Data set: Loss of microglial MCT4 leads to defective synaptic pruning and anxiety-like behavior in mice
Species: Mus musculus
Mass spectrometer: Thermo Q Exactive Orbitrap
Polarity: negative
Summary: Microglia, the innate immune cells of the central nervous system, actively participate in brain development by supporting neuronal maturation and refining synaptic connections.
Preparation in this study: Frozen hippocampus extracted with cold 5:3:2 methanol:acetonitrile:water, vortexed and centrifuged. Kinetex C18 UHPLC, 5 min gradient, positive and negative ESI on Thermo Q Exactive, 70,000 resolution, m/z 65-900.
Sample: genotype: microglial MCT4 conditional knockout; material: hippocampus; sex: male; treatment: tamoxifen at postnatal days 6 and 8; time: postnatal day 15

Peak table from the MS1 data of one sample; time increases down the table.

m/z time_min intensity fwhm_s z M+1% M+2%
269.212 3.79 1.8e4 2 - - -
370.876 3.79 1.6e4 2 - - -
346.917 3.79 1.6e4 3 - - -
196.975 3.79 1.4e4 6 - - -
300.099 3.79 1.4e4 6 - - -
206.905 3.79 1.4e4 35 - - -
372.862 3.80 8.8e4 6 1 27 77
215.009 3.80 3.5e4 6 - - -
146.023 3.80 3.0e4 18 - - -
171.019 3.80 1.7e4 7 - - -
299.911 3.80 1.7e4 2 - - -
173.008 3.80 1.5e4 7 - - -
185.154 3.80 1.4e4 6 - - -
125.899 3.81 4.0e4 5 - - -
138.018 3.81 3.1e4 3 - - -
221.066 3.81 2.4e4 12 - - -
120.895 3.81 2.2e4 5 - - -
329.288 3.81 1.6e4 5 - - -
311.856 3.81 1.4e4 5 - - -
432.828 3.81 5.1e4 5 1 31 96
306.856 3.81 2.5e4 5 - - -
584.356 3.81 1.8e4 6 - - -
512.801 3.81 1.7e4 2 - - -
169.833 3.81 1.4e4 5 - - -
177.902 3.81 1.3e4 13 - - -
80.973 3.81 1.2e4 14 - - -
201.948 3.81 1.1e4 6 - - -
244.982 3.81 1.1e4 9 - - -
138.909 3.81 8.2e3 6 - - -
199.169 3.82 5.6e4 2 - - -
136.897 3.82 5.5e4 2 - - -
132.922 3.82 5.2e4 6 - - -
478.293 3.82 2.6e4 5 1 31 -
325.184 3.82 1.8e4 2 - - -
602.345 3.82 1.7e4 2 - - -
156.920 3.82 1.6e4 9 - - -
454.832 3.82 1.6e4 6 - - -
556.325 3.82 1.5e4 3 - - -
134.902 3.82 1.5e4 5 - - -
301.095 3.82 1.4e4 7 - - -
308.855 3.82 1.4e4 6 - - -
167.835 3.82 1.4e4 6 - - -
279.232 3.82 8.4e3 7 - - -
360.035 3.82 8.1e3 7 - - -
134.888 3.83 8.9e4 8 - - -
99.005 3.83 4.8e4 10 - - -
116.924 3.83 4.2e4 7 - - -
430.833 3.83 3.7e4 5 1 35 -
297.243 3.83 3.0e4 3 - - -
299.044 3.83 2.8e4 7 - - -
310.854 3.83 2.5e4 6 - - -
350.861 3.83 2.1e4 6 - - -
232.952 3.83 1.3e4 7 - - -
184.985 3.83 1.2e4 13 - - -
145.031 3.83 1.2e4 5 - - -
345.024 3.83 1.2e4 12 - - -
312.855 3.83 3.1e4 7 - - -
176.894 3.83 2.7e4 8 - - -
200.942 3.83 8.8e3 12 - - -
174.936 3.83 8.8e3 8 - - -
292.890 3.83 7.1e3 2 - - -
225.185 3.84 1.6e4 2 - - -
77.968 3.84 1.2e4 11 - - -
151.039 3.84 1.2e4 6 - - -
66.016 3.84 1.0e4 8 - - -
261.025 3.84 8.8e3 14 - - -
112.954 3.84 8.5e3 22 - - -
448.844 3.84 8.1e3 5 - - -
370.867 3.84 7.0e3 3 - - -
112.039 3.84 6.8e3 9 - - -
99.924 3.85 5.1e4 3 - - -
130.050 3.85 2.1e4 25 - - -
171.047 3.85 8.9e3 9 - - -
166.974 3.85 8.5e3 12 - - -
270.888 3.85 7.2e3 42 - - -
234.819 3.85 4.7e4 5 - - -
136.897 3.85 4.6e4 2 - - -
227.201 3.85 4.4e4 9 - - -
275.878 3.85 4.1e4 10 - - -
450.839 3.85 4.1e4 9 1 31 83
100.984 3.85 3.6e4 5 - - -
297.827 3.85 3.0e4 12 - - -
138.979 3.85 2.9e4 10 - - -
362.050 3.85 2.6e4 14 - - -
136.963 3.85 2.5e4 5 - - -
377.013 3.85 2.1e4 10 - - -
253.217 3.85 2.0e4 11 - - -
252.924 3.85 1.7e4 8 - - -
213.185 3.85 1.5e4 3 - - -
452.782 3.85 1.4e4 9 1 45 -
241.217 3.85 1.4e4 10 - - -
234.913 3.85 1.3e4 7 - - -
147.029 3.85 1.3e4 13 - - -
167.019 3.85 1.3e4 10 - - -
282.252 3.85 1.2e4 6 - - -
200.858 3.85 1.2e4 7 - - -
157.005 3.85 1.2e4 13 - - -
235.819 3.85 1.2e4 4 - - -
252.905 3.85 1.1e4 8 - - -
200.985 3.85 8.4e3 21 - - -
